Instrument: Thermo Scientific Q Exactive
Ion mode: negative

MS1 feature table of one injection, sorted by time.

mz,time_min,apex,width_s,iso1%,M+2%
144.045,2.38,3.7e5,8,-,-
303.065,2.38,3.4e5,2,-,-
157.087,2.38,3.1e5,2,-,-
415.161,2.38,3.0e5,2,-,-
313.275,2.39,1.2e6,5,-,-
317.212,2.39,5.5e5,7,-,-
293.212,2.39,4.2e5,4,-,-
426.294,2.39,3.8e5,5,-,-
255.360,2.39,1.6e6,3,-,-
411.348,2.39,1.5e6,7,28,-
295.228,2.39,1.5e6,9,24,-
221.082,2.39,1.0e6,4,-,-
284.231,2.39,6.5e5,3,-,-
461.364,2.39,6.3e5,5,-,-
309.207,2.39,5.0e5,7,-,-
368.253,2.39,4.9e5,6,-,-
697.319,2.39,4.8e5,6,-,-
328.163,2.39,4.5e5,4,-,-
155.035,2.39,4.3e5,7,-,-
127.077,2.39,3.3e5,5,-,-
188.952,2.39,3.1e5,2,-,-
417.213,2.39,2.8e5,2,-,-
233.155,2.40,1.4e6,7,-,-
425.364,2.40,6.4e5,5,-,-
225.025,2.40,3.8e5,5,-,-
179.012,2.40,6.5e5,6,-,-
387.098,2.40,4.9e5,9,-,-
223.098,2.40,3.5e5,4,-,-
115.921,2.40,2.8e5,3,-,-
240.106,2.41,5.4e5,4,-,-
327.155,2.41,3.7e5,4,-,-
134.047,2.41,2.5e5,2,-,-
319.228,2.41,1.2e6,9,-,-
244.101,2.41,1.0e6,5,-,-
267.197,2.41,5.0e5,5,-,-
356.253,2.41,5.0e5,8,-,-
197.155,2.41,4.9e5,5,-,-
328.222,2.41,4.4e5,7,-,-
924.508,2.41,3.3e5,3,-,-
257.176,2.42,1.6e6,5,-,-
149.010,2.42,1.3e6,7,-,-
295.192,2.42,1.1e6,9,-,-
359.223,2.42,4.2e5,5,-,-
122.033,2.42,3.9e5,6,-,-
316.148,2.42,3.4e5,4,-,-
225.062,2.43,8.8e5,8,-,-
352.125,2.43,5.5e5,4,-,-
295.082,2.43,3.5e5,2,-,-
85.029,2.43,3.4e5,2,-,-
284.123,2.43,2.7e5,2,-,-
923.505,2.43,6.7e5,5,-,-
300.154,2.43,3.6e5,3,-,-
290.133,2.44,1.3e6,6,-,-
166.040,2.44,1.3e6,7,-,-
399.312,2.44,1.2e6,6,29,-
443.339,2.44,2.7e5,3,-,-
343.170,2.44,6.9e5,3,-,-
314.242,2.44,3.2e5,2,-,-
386.300,2.45,4.5e5,5,-,-
169.123,2.45,3.1e5,2,-,-
356.216,2.45,2.6e5,2,-,-
285.244,2.45,7.0e5,5,-,-
208.062,2.45,6.1e5,4,-,-
121.031,2.45,3.2e5,2,-,-
404.229,2.45,3.0e5,3,-,-
297.047,2.46,8.9e5,8,-,-
213.113,2.46,3.7e5,5,-,-
317.197,2.46,3.7e5,4,-,-
315.075,2.46,1.7e6,6,-,-
342.237,2.46,1.7e6,6,-,-
253.181,2.46,1.3e6,6,-,-
231.124,2.46,1.3e6,4,-,-
441.323,2.46,1.0e6,15,-,-
221.155,2.46,7.3e5,7,-,-
497.385,2.46,6.5e5,9,-,-
336.130,2.46,5.0e5,3,-,-
213.041,2.46,4.5e5,10,-,-
225.077,2.46,4.0e5,10,-,-
272.159,2.46,4.0e5,3,-,-
455.338,2.47,1.7e6,7,-,-
91.022,2.47,1.7e6,5,-,-
385.260,2.47,1.4e6,17,34,-
613.506,2.47,8.3e5,3,-,-
244.164,2.47,8.3e5,5,-,-
272.231,2.47,7.1e5,4,-,-
373.046,2.47,5.2e5,7,-,-
215.129,2.47,4.8e5,3,-,-
481.354,2.47,4.5e5,3,-,-
335.152,2.47,4.0e5,5,-,-
443.248,2.47,3.6e5,5,-,-
383.317,2.47,1.5e6,5,-,-
209.155,2.47,1.4e6,4,-,-
397.260,2.47,1.3e6,14,-,-
417.641,2.47,5.4e5,2,-,-
265.181,2.47,4.9e5,5,-,-
215.056,2.48,1.1e6,21,-,-
469.317,2.48,9.9e5,8,-,-
179.038,2.48,6.7e5,22,-,-
274.138,2.48,1.4e6,5,-,-
339.218,2.48,1.4e6,11,-,-
